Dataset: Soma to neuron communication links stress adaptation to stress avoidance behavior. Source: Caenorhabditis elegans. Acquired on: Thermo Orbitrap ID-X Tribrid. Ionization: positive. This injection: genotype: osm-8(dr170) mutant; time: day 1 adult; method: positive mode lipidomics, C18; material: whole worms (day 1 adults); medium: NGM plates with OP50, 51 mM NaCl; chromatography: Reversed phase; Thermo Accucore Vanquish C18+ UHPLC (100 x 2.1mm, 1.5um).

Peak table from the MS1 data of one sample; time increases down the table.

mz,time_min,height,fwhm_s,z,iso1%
580.566,16.52,2.2e5,9,-,-
1474.157,16.52,2.1e5,6,1,102
756.671,16.52,2.0e5,6,1,58
558.509,16.55,6.4e5,6,1,34
730.540,16.55,3.2e5,6,1,72
655.634,16.55,2.5e5,9,-,-
1490.152,16.55,2.3e5,6,1,79
801.666,16.55,2.1e5,6,-,-
474.269,16.55,1.5e5,20,-,-
416.228,16.55,1.2e5,49,-,-
774.538,16.55,1.1e5,8,-,-
871.698,16.57,5.1e5,6,-,-
899.729,16.57,4.2e5,6,1,59
831.694,16.57,4.0e5,9,1,58
790.632,16.57,3.2e5,8,1,52
668.630,16.57,2.9e5,8,-,-
290.160,16.57,2.8e5,294,-,-
704.559,16.57,2.2e5,9,-,-
316.175,16.57,1.8e5,238,-,-
788.628,16.57,1.6e5,6,-,-
309.206,16.57,1.0e5,136,-,-
532.311,16.57,1.0e5,199,-,-
355.284,16.57,9.8e4,50,-,-
583.541,16.60,9.2e5,6,-,-
770.606,16.60,4.7e5,8,1,49
798.600,16.60,4.5e5,8,1,55
1482.123,16.60,3.0e5,8,1,95
768.590,16.60,2.5e5,8,-,-
568.530,16.60,2.2e5,6,-,-
346.186,16.60,1.1e5,75,-,-
269.247,16.60,1.1e5,125,-,-
547.470,16.63,5.9e5,6,-,-
612.593,16.63,5.5e5,8,1,36
786.253,16.63,3.5e5,6,-,-
652.588,16.63,1.9e5,12,1,52
376.197,16.63,1.3e5,221,-,-
629.512,16.65,3.2e5,9,1,53
764.573,16.65,2.5e5,21,1,54
294.191,16.65,1.9e5,175,-,-
449.337,16.65,1.8e5,201,1,41
